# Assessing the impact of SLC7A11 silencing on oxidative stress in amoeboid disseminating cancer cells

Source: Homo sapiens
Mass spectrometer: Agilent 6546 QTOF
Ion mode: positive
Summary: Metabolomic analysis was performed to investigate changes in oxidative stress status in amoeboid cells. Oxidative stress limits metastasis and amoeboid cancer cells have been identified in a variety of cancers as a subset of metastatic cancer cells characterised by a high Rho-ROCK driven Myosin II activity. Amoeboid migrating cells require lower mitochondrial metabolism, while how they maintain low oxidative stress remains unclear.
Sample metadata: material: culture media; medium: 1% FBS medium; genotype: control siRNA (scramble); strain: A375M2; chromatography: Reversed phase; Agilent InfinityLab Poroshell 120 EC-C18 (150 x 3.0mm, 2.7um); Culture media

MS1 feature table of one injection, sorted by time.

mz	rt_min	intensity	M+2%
162.049	8.95	1.4e4	-
303.069	8.95	1.3e4	-
743.128	8.95	1.2e4	-
501.004	8.95	1.1e4	-
737.112	8.95	1.0e4	-
225.121	8.95	9.8e3	-
676.968	8.95	9.7e3	-
197.378	8.95	9.7e3	-
115.086	8.95	9.2e3	-
152.069	8.95	8.9e3	-
670.950	8.95	8.7e3	-
771.332	8.95	8.5e3	-
142.085	8.95	7.9e3	-
201.122	8.95	7.8e3	-
463.060	8.95	7.1e3	-
127.122	8.95	6.9e3	-
1057.420	8.95	5.9e3	-
787.309	8.97	2.1e4	13
311.106	8.97	2.0e4	17
545.185	8.97	2.0e4	-
179.116	8.97	1.8e4	-
169.096	8.97	1.7e4	-
815.308	8.97	1.4e4	-
327.084	8.97	1.3e4	-
197.362	8.97	1.3e4	-
443.053	8.97	1.2e4	-
463.047	8.97	1.1e4	-
485.037	8.97	9.0e3	-
913.073	8.97	9.0e3	-
197.396	8.97	8.7e3	-
128.069	8.97	8.6e3	-
676.965	8.97	8.0e3	-
411.035	8.97	6.9e3	-
508.242	8.97	6.8e3	-
698.948	8.97	6.5e3	-
979.235	8.97	6.1e3	-
765.111	8.97	6.0e3	-
507.022	8.97	5.9e3	-
125.070	8.97	5.6e3	-
110.059	8.99	1.3e4	-
100.075	8.99	5.8e3	-
197.536	8.99	5.6e3	-
119.015	9.00	8.1e3	-
457.200	9.00	7.9e3	-
374.907	9.00	7.5e3	-
283.070	9.00	6.0e3	-
193.093	9.00	5.7e3	-
435.220	9.00	5.6e3	-
180.928	9.02	1.2e4	-
171.111	9.02	1.2e4	-
215.083	9.02	5.8e3	-
239.965	9.02	5.7e3	-
176.970	9.04	3.8e4	-
120.080	9.04	2.8e4	-
236.898	9.04	2.8e4	-
116.940	9.04	2.2e4	-
102.925	9.04	2.1e4	-
428.826	9.04	1.8e4	-
198.939	9.04	1.7e4	-
298.868	9.04	1.0e4	-
117.930	9.04	9.7e3	-
126.935	9.04	8.7e3	-
223.140	9.04	8.4e3	-
218.888	9.04	8.2e3	-
218.938	9.04	7.1e3	-
123.078	9.04	6.7e3	-
245.057	9.04	6.5e3	-
327.199	9.04	6.2e3	-
109.942	9.04	5.9e3	-
199.052	9.04	5.9e3	-
409.201	9.04	5.7e3	-
164.985	9.07	9.4e3	-
365.154	9.07	7.3e3	-
163.070	9.07	5.7e3	-
323.106	9.09	7.4e3	-
279.117	9.09	5.6e3	-
122.044	9.10	3.7e4	-
395.920	9.10	3.1e4	-
512.088	9.10	1.7e4	-
128.001	9.10	1.7e4	-
143.995	9.10	1.1e4	-
677.128	9.10	8.8e3	-
440.858	9.10	8.6e3	-
533.935	9.10	7.8e3	-
732.014	9.10	6.7e3	-
142.014	9.10	6.5e3	-
671.110	9.10	6.2e3	-
192.031	9.10	6.2e3	-
560.957	9.10	6.1e3	-
244.152	9.10	6.1e3	-
309.103	9.12	4.1e4	-
518.105	9.12	4.1e4	-
331.073	9.12	3.4e4	17
100.010	9.12	3.0e4	-
538.977	9.12	2.7e4	-
341.996	9.12	2.5e4	32
385.971	9.12	2.4e4	-
501.030	9.12	2.4e4	-
401.937	9.12	2.2e4	-
242.915	9.12	2.1e4	-
523.006	9.12	2.1e4	-
265.101	9.12	2.1e4	15
544.992	9.12	1.9e4	-
339.084	9.12	1.9e4	-
682.034	9.12	1.8e4	-
490.095	9.12	1.8e4	-
683.144	9.12	1.7e4	-
127.065	9.12	1.7e4	-
343.985	9.12	1.6e4	-
496.111	9.12	1.6e4	-
202.923	9.12	1.6e4	-
253.061	9.12	1.5e4	-
577.898	9.12	1.5e4	-
407.954	9.12	1.5e4	-
555.916	9.12	1.4e4	-
331.085	9.12	1.4e4	-
365.967	9.12	1.4e4	-
204.002	9.12	1.4e4	-
566.975	9.12	1.4e4	-
124.060	9.12	1.2e4	-
452.148	9.12	1.1e4	-
112.006	9.12	1.1e4	-
599.880	9.12	1.1e4	-
736.918	9.12	9.5e3	-
714.939	9.12	9.0e3	-
287.083	9.12	8.9e3	-
704.014	9.12	7.9e3	-
572.990	9.12	7.9e3	-
661.150	9.12	7.8e3	-
571.882	9.12	7.7e3	-
124.042	9.12	7.0e3	-
704.002	9.12	6.9e3	-
167.058	9.12	6.8e3	-
303.060	9.12	6.6e3	-
621.862	9.12	6.5e3	-
295.093	9.12	6.1e3	-
599.385	9.12	5.8e3	-
367.084	9.12	5.8e3	-
780.881	9.12	5.7e3	-
336.052	9.12	5.6e3	-
506.071	9.14	2.9e4	-
120.989	9.14	2.4e4	-
677.185	9.14	2.3e4	21
363.978	9.14	1.7e4	-
329.061	9.14	1.6e4	-
182.020	9.14	1.5e4	-
363.990	9.14	1.4e4	-
699.165	9.14	1.4e4	-
134.096	9.14	1.3e4	-
100.027	9.14	1.3e4	-
295.125	9.14	9.1e3	-
112.978	9.14	7.8e3	-
428.150	9.14	6.6e3	-
253.539	9.14	5.7e3	-
593.861	9.14	5.5e3	-
397.204	9.15	5.6e3	-
472.153	9.17	2.5e4	-
664.092	9.17	1.8e4	-
631.187	9.17	1.5e4	-
686.071	9.17	9.7e3	-
472.165	9.19	9.0e3	-
794.248	9.19	8.3e3	-
702.039	9.19	7.3e3	-
510.111	9.19	5.6e3	-
363.160	9.20	1.4e4	-
323.121	9.20	1.1e4	-
305.111	9.20	1.0e4	-
390.156	9.22	2.4e4	-
374.913	9.22	8.1e3	-
566.841	9.22	7.0e3	-
196.916	9.22	6.4e3	-
361.134	9.22	6.2e3	-
865.099	9.22	5.7e3	-
193.093	9.24	2.2e4	-
143.080	9.24	1.2e4	-
118.040	9.24	1.2e4	-
214.926	9.24	1.1e4	-
102.090	9.24	9.0e3	-
734.943	9.24	7.2e3	-
346.137	9.24	5.7e3	-
1025.093	9.24	5.5e3	-
279.131	9.25	3.0e4	-
105.044	9.25	2.8e4	-
651.192	9.25	2.5e4	-
345.074	9.25	2.5e4	-
827.155	9.25	2.4e4	15
635.224	9.25	2.4e4	13
696.998	9.25	2.3e4	-
106.064	9.25	2.2e4	-
146.059	9.25	2.1e4	-
103.053	9.25	2.0e4	-
121.064	9.25	1.9e4	-
505.059	9.25	1.5e4	-
543.015	9.25	1.4e4	-
391.078	9.25	1.1e4	-
375.101	9.25	1.1e4	-
208.095	9.25	9.2e3	-
137.059	9.25	9.0e3	-
849.131	9.25	8.9e3	-
957.311	9.25	8.0e3	-
